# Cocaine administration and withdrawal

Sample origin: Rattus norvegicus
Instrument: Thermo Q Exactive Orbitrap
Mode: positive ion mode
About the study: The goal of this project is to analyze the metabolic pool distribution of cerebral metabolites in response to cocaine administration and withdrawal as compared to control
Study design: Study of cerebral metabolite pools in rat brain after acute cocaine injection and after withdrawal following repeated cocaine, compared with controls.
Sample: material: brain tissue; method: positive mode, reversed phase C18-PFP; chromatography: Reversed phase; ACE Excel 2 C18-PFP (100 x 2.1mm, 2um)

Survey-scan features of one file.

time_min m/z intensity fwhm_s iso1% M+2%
3.92 958.5 3.8e4 2 - -
3.92 810.6 3.7e4 5 - -
3.92 898.6 3.6e4 4 64 -
3.92 969.8 3.5e4 3 - -
3.92 797.4 3.3e4 4 - -
3.92 909.9 3.3e4 3 64 -
3.92 979.9 3.2e4 3 - -
3.92 89.3 2.9e4 7 - -
3.92 798.2 2.8e4 2 - -
3.93 217.1 6.2e4 29 - -
3.93 317.2 4.3e4 3 - -
3.93 792.7 3.0e4 3 - -
3.93 902.5 2.9e4 3 - -
3.93 986.8 2.8e4 4 - -
3.94 318.2 4.5e4 3 - -
3.94 856.0 4.3e4 4 75 -
3.94 535.7 3.3e4 4 - -
3.94 694.6 3.0e4 4 - -
3.94 148.1 2.9e4 16 - -
3.94 481.3 2.8e4 4 - -
3.94 860.4 2.8e4 2 - -
3.94 852.8 2.7e4 3 - -
3.94 881.2 2.7e4 7 - -
3.94 525.4 2.6e4 4 - -
3.94 203.1 6.3e4 4 - -
3.94 305.1 5.6e4 2 - -
3.94 862.4 4.4e4 3 - -
3.94 526.3 4.3e4 2 - -
3.94 516.3 4.2e4 2 - -
3.94 225.1 3.7e4 6 - -
3.94 830.2 3.6e4 4 - -
3.94 823.7 3.3e4 5 - -
3.94 864.1 3.2e4 2 76 -
3.95 771.7 7.2e4 2 - -
3.95 536.0 4.8e4 3 - -
3.95 966.1 3.6e4 2 - -
3.95 819.1 3.4e4 2 - -
3.95 825.4 2.9e4 2 - -
3.95 822.8 2.9e4 3 - -
3.96 830.8 3.4e4 4 58 -
3.97 242.1 4.7e4 2 - -
3.98 556.0 1.1e5 3 - -
3.98 97.9 7.3e4 112 - -
3.98 546.7 5.0e4 3 - -
3.98 548.3 3.1e4 3 40 27
3.98 279.1 2.9e4 9 - -
3.98 374.3 2.8e4 5 - -
3.98 547.0 7.3e4 2 - -
3.98 538.3 6.3e4 2 37 -
3.99 298.2 7.5e4 2 - -
3.99 299.2 4.1e4 3 - -
3.99 428.4 3.2e4 3 - -
3.99 315.0 3.2e4 3 - -
4.00 768.5 7.4e4 3 30 -
4.00 773.9 6.1e4 2 54 -
4.00 786.8 3.6e4 3 - -
4.00 783.1 3.2e4 6 - -
4.00 738.5 2.8e4 3 - -
4.00 785.8 2.8e4 4 - -
4.01 936.7 6.0e4 6 - -
4.01 768.2 5.6e4 3 40 -
4.01 775.8 3.4e4 3 - -
4.01 560.3 5.3e4 2 - -
4.01 570.4 4.4e4 2 - -
4.01 802.8 3.4e4 2 75 -
4.01 392.5 2.9e4 2 - -
4.02 951.8 1.0e5 3 78 -
4.02 568.9 6.6e4 3 - -
4.02 959.1 6.3e4 3 - -
4.02 103.2 5.0e4 86 - -
4.02 391.1 3.6e4 3 - -
4.02 789.0 3.6e4 2 - -
4.02 580.0 3.4e4 3 - -
4.02 790.1 3.0e4 3 - -
4.03 916.9 5.3e4 4 - -
4.03 569.2 4.5e4 3 - -
4.03 969.9 4.0e4 3 - -
4.03 964.9 3.6e4 3 63 -
4.03 891.8 3.1e4 4 - -
4.03 973.2 2.8e4 3 - -
4.03 916.5 5.3e4 2 - -
4.03 974.0 4.9e4 3 - -
4.03 972.5 4.1e4 3 - -
4.03 959.8 4.1e4 4 72 -
4.03 970.3 3.5e4 5 71 -
4.03 849.8 3.2e4 3 - -
4.04 119.1 6.0e4 88 - -
4.04 937.2 4.2e4 5 - -
4.04 764.3 3.8e4 3 - -
4.04 895.6 3.8e4 8 64 -
4.05 405.8 7.4e4 2 - -
4.05 851.5 4.1e4 3 - -
4.05 407.2 3.7e4 3 - -
4.05 815.9 3.3e4 6 - -
4.05 948.6 2.7e4 3 - -
4.05 363.0 2.7e4 3 - -
4.06 129.2 7.4e4 3 - -
4.06 590.9 6.9e4 3 - -
4.06 602.0 3.6e4 3 29 -
4.06 931.6 3.4e4 3 - -
4.06 176.1 3.0e4 59 - -
4.06 801.4 2.9e4 4 - -
4.06 582.3 2.7e4 2 - -
4.06 908.1 4.6e4 2 - -
4.06 854.2 3.6e4 6 - -
4.07 161.1 8.1e4 9 - -
4.07 300.2 4.9e4 3 - -
4.07 301.3 3.9e4 3 - -
4.07 299.3 2.7e4 3 - -
4.08 211.4 1.0e5 3 - -
4.08 194.2 5.3e4 4 - -
4.08 208.1 4.2e4 10 - -
4.08 302.1 2.9e4 3 - -
4.08 856.5 2.9e4 4 - -
4.08 254.2 2.7e4 9 - -
4.08 420.4 9.4e4 2 25 -
4.08 614.4 4.2e4 2 45 -
4.08 422.1 4.0e4 2 - -
4.08 326.1 4.0e4 6 - -
4.09 848.2 1.0e5 4 43 -
4.09 623.9 3.6e4 2 40 -
4.09 883.8 3.4e4 2 - -
4.09 855.3 3.1e4 7 - -
4.09 360.2 2.8e4 2 - -
4.09 799.5 2.7e4 2 - -
4.10 818.2 8.7e4 3 - -
4.10 848.7 6.1e4 5 - -
4.10 858.3 5.7e4 4 - -
4.10 745.4 5.6e4 3 - -
4.10 955.6 4.9e4 2 - -
4.10 793.8 4.7e4 3 - -
4.10 923.5 4.4e4 4 39 -
4.10 823.9 4.0e4 3 - -
4.10 92.5 3.6e4 3 - -
4.10 912.1 2.8e4 5 - -
4.10 857.0 2.7e4 6 - -
4.11 745.9 1.1e5 3 - -
4.11 858.7 5.9e4 3 - -
4.11 862.7 5.6e4 3 43 -
4.11 826.2 5.3e4 2 73 -
4.11 914.5 5.2e4 3 - -
4.11 861.1 4.4e4 3 66 -
4.11 894.4 4.0e4 4 - -
4.11 910.2 3.8e4 3 - -
4.11 636.2 3.5e4 3 - -
4.11 881.0 3.3e4 4 - -
4.11 794.4 3.0e4 4 - -
4.11 996.9 2.9e4 6 98 -
4.11 295.1 2.7e4 3 - -
4.11 975.2 1.0e5 3 74 -
4.11 981.1 9.9e4 2 - -
4.11 913.8 8.3e4 3 52 -
4.11 927.3 7.7e4 3 - -
4.11 915.9 7.1e4 3 - -
4.11 989.0 6.7e4 3 - -
4.11 879.6 6.5e4 4 - -
4.11 926.0 5.8e4 1 - -
4.11 818.8 5.8e4 4 - -
4.11 873.9 5.6e4 4 - -
4.11 820.7 5.4e4 2 - -
4.11 929.3 5.3e4 3 68 -
4.11 831.7 5.3e4 3 54 -
4.11 331.2 4.8e4 6 - -
4.11 922.3 4.6e4 3 - -
4.11 436.6 4.5e4 3 - -
4.11 882.4 3.9e4 4 - -
4.11 429.4 3.9e4 2 - -
4.11 888.3 3.5e4 2 - -
4.11 912.7 3.5e4 8 - -
4.11 626.5 3.4e4 2 - -
4.11 857.7 3.4e4 5 - -
4.11 833.7 3.2e4 4 - -
4.11 766.7 3.1e4 3 58 -
4.11 898.9 2.9e4 6 - -
4.11 894.0 2.9e4 5 - -
4.11 897.9 2.8e4 6 - -
4.11 870.0 2.7e4 4 - -
4.12 981.7 9.4e4 3 46 -
4.12 813.1 8.8e4 3 60 -
4.12 926.7 6.8e4 3 - -
4.12 879.1 4.8e4 3 50 -
4.12 989.3 4.4e4 3 - -
4.12 993.2 4.4e4 3 - -
4.12 894.9 4.2e4 4 - -
4.12 900.7 3.7e4 4 - -
4.12 426.3 3.7e4 4 - -
4.12 913.2 3.7e4 4 - -
4.12 834.3 3.5e4 13 - -
4.12 751.6 3.2e4 4 - -
4.12 866.9 3.2e4 4 - -
4.13 874.4 5.9e4 2 46 -
4.13 907.7 5.7e4 7 - -
4.13 993.7 4.7e4 2 95 -
4.13 881.7 4.1e4 2 - -
4.13 735.8 3.7e4 3 - -
4.13 785.4 5.9e4 4 - -
4.13 791.9 3.6e4 2 - -
4.13 889.0 3.0e4 5 - -
4.13 845.5 2.8e4 3 - -
4.13 899.4 2.7e4 9 - -
4.14 785.7 7.2e4 4 - -
4.14 729.9 5.1e4 3 54 -
4.14 346.2 4.6e4 3 - -
4.14 347.3 3.2e4 3 - -
4.14 656.9 3.1e4 3 - -
4.14 299.3 2.9e4 3 - -
4.15 449.8 1.2e5 2 36 -
4.15 963.0 5.7e4 4 42 -
4.15 298.2 5.6e4 3 - -
4.15 451.4 4.9e4 3 - -
4.15 315.0 4.2e4 3 - -
4.15 316.1 3.8e4 3 - -
4.15 999.2 3.4e4 5 - -
4.15 789.4 2.7e4 4 - -
4.16 810.5 3.6e4 5 - -
4.16 432.7 3.1e4 3 41 -
4.16 443.8 2.7e4 3 - -
4.16 996.0 8.4e4 2 - -
4.16 687.8 8.1e4 3 - -
4.16 447.1 4.1e4 3 - -
4.16 877.4 3.7e4 3 - -
4.16 837.6 3.4e4 3 - -
4.16 493.4 3.4e4 3 44 -
4.16 829.3 3.3e4 3 - -
4.16 786.6 2.7e4 4 - -
4.17 885.4 8.8e4 5 54 -
4.17 224.1 6.3e4 3 - -
4.17 825.0 5.9e4 3 - -
4.17 458.8 5.5e4 3 - -
4.17 949.4 5.3e4 2 - -
4.17 826.6 5.2e4 3 - -
4.17 877.8 4.8e4 2 - -
4.17 890.5 4.8e4 3 - -
4.17 905.7 4.0e4 3 - -
4.17 887.0 3.9e4 4 - -
4.17 888.0 3.9e4 3 - -
4.17 821.4 3.6e4 3 - -
4.17 822.1 3.3e4 3 - -
4.17 790.1 3.1e4 3 - -
4.17 690.1 3.1e4 2 52 -
4.17 817.4 2.8e4 2 - -
4.17 843.6 2.8e4 7 73 -
4.17 959.3 2.7e4 3 - -
4.18 687.4 8.8e4 3 - -
4.18 453.0 4.5e4 2 - -
4.18 995.4 3.4e4 4 - -
4.18 459.7 2.9e4 4 - -
4.18 832.1 2.9e4 6 - -
4.18 938.8 8.2e4 3 - -
4.18 871.9 7.7e4 4 48 -
4.18 824.0 6.2e4 3 - -
4.18 882.3 5.1e4 3 - -
4.18 784.5 4.3e4 3 - -
4.18 852.2 3.0e4 2 - -
4.18 971.3 3.0e4 5 - -
4.19 939.9 9.6e4 2 68 -
4.19 945.3 4.9e4 4 - -
4.19 710.1 4.5e4 3 - -
4.19 294.3 3.9e4 3 - -
4.19 936.8 3.8e4 3 - -
4.19 823.3 3.2e4 3 - -
4.19 896.1 3.0e4 4 - -
4.20 709.5 8.9e4 2 - -
4.20 286.2 7.0e4 3 - -
4.20 950.6 6.6e4 4 80 -
4.20 953.3 6.6e4 3 86 -
4.20 467.5 5.9e4 3 - -
4.20 473.4 5.2e4 3 - -
4.20 904.2 5.2e4 3 - -
4.20 461.9 5.0e4 2 - -
4.20 927.4 5.0e4 4 - -
4.20 724.8 4.6e4 4 - -
4.20 880.7 4.0e4 5 - -
4.20 287.2 3.7e4 3 - -
4.20 958.0 3.6e4 4 - -
4.20 474.4 3.5e4 4 - -
4.20 966.5 2.8e4 4 - -
4.21 479.1 1.1e5 2 - -
4.21 481.0 5.8e4 4 - -
4.21 941.5 5.5e4 3 - -
4.21 952.7 5.1e4 2 - -
4.21 961.1 4.5e4 3 76 -
4.21 954.8 3.9e4 7 61 -
4.21 883.2 3.8e4 6 59 -
4.21 991.7 5.1e4 6 - -
4.21 330.1 4.1e4 4 - -
4.21 390.1 3.5e4 3 - -
4.21 947.8 3.4e4 6 - -
4.21 391.1 2.9e4 3 - -
4.21 970.9 2.9e4 4 - -
4.22 909.1 7.7e4 3 37 -
4.22 476.7 6.0e4 2 - -
4.22 732.2 5.6e4 2 - -
4.22 937.3 5.3e4 3 - -
4.22 482.4 4.7e4 3 - -
4.23 488.1 6.8e4 2 46 -
4.23 495.4 6.6e4 2 34 -
4.23 694.4 5.8e4 2 - -
4.23 731.5 5.8e4 3 - -
4.23 868.3 3.5e4 8 - -
4.24 891.3 3.6e4 3 75 -
4.24 920.0 3.1e4 6 85 -
4.25 510.1 7.4e4 2 - -
4.25 497.2 7.0e4 2 - -
4.25 502.7 6.7e4 2 - -
4.25 753.5 6.0e4 3 - -
4.25 491.4 4.7e4 3 41 -
4.25 877.3 3.6e4 2 28 -
4.25 504.0 3.0e4 3 - -
4.26 503.5 5.0e4 2 - -
4.26 754.1 4.2e4 3 - -
4.26 764.3 3.6e4 4 - -
4.26 913.4 3.0e4 4 - -
4.26 519.1 2.9e4 3 - -
4.26 978.2 1.1e5 3 - -
4.26 966.2 1.1e5 3 - -
4.26 873.3 5.8e4 4 - -
4.26 982.8 5.1e4 2 - -
4.26 981.6 4.8e4 4 - -
4.27 836.1 8.3e4 4 - -
4.27 517.4 6.6e4 2 - -
4.27 505.9 6.5e4 2 - -
4.27 524.8 6.5e4 2 - -
4.27 775.5 5.7e4 2 - -
4.27 511.6 5.3e4 2 35 30
4.27 525.2 4.2e4 3 - -
4.27 776.1 3.7e4 3 - -
4.27 880.2 3.5e4 2 - -
4.27 996.0 2.9e4 4 - -
4.27 985.7 2.9e4 3 - -
4.27 282.2 2.8e4 2 - -
4.28 987.3 8.7e4 3 85 -
4.28 984.1 8.4e4 2 89 -
4.28 307.2 6.5e4 2 33 -
4.28 992.2 4.8e4 3 91 -
4.28 324.0 3.9e4 3 29 -
4.28 990.1 3.8e4 3 - -
4.28 329.3 3.4e4 3 - -
4.28 946.7 2.8e4 1 - -
4.28 343.2 2.8e4 3 - -
4.28 506.5 2.7e4 2 - -
4.29 539.3 8.4e4 2 - -
4.29 526.4 6.7e4 3 - -
4.29 900.7 5.6e4 2 - -
4.29 86.5 3.3e4 4 - -
4.29 190.1 3.1e4 6 - -
4.29 537.3 3.0e4 4 - -
4.29 268.9 3.0e4 19 - -
4.29 533.1 6.9e4 3 - -
4.29 520.9 4.9e4 2 - -
4.29 858.4 4.1e4 2 - -
4.29 885.6 3.7e4 4 - -
4.29 797.5 3.4e4 3 - -
4.30 856.9 4.6e4 2 - -
4.30 541.7 4.0e4 3 32 -
4.30 997.1 3.7e4 4 - -
4.30 233.2 3.2e4 11 - -
4.31 535.2 4.6e4 3 - -
4.31 554.2 8.0e4 2 39 -
4.31 546.9 7.2e4 2 - -
4.31 541.1 6.4e4 2 - -
4.31 944.2 5.5e4 2 - -
4.31 547.7 5.3e4 2 37 -
4.31 964.4 4.8e4 2 - -
4.31 535.9 4.4e4 2 - -
4.31 851.6 4.2e4 3 - -
4.31 819.5 3.7e4 3 - -
4.31 976.2 3.6e4 2 - -
4.31 891.2 3.2e4 5 - -
4.32 833.5 7.9e4 3 - -
4.32 838.9 6.4e4 2 - -
4.32 957.7 5.3e4 2 - -
4.32 994.9 4.7e4 4 - -
4.32 898.3 4.2e4 4 - -
4.32 792.6 4.1e4 2 - -
4.32 819.8 2.8e4 4 - -
4.33 568.9 8.7e4 2 - -
4.33 991.7 6.3e4 8 - -
4.33 970.0 5.7e4 2 - -
4.33 893.1 5.5e4 3 - -
4.33 887.6 4.9e4 5 - -
4.33 963.4 4.0e4 3 - -
4.33 904.4 3.9e4 3 - -
4.34 561.4 6.8e4 2 - -
4.34 841.6 5.8e4 3 19 -
4.34 959.8 5.6e4 2 - -
4.34 175.0 4.9e4 57 - -
4.34 117.2 3.6e4 17 - -
4.34 581.8 1.0e5 3 - -
4.34 954.1 6.6e4 3 - -
4.34 877.2 5.7e4 3 - -
4.34 847.4 3.6e4 2 - -
4.34 934.4 3.5e4 3 - -
4.34 232.1 3.4e4 9 - -
4.34 925.9 2.8e4 2 - -
4.35 570.5 6.2e4 3 - -
4.35 860.6 5.7e4 2 - -
4.35 583.6 5.5e4 2 43 -
4.35 577.1 4.4e4 3 - -
4.35 863.7 3.1e4 4 - -
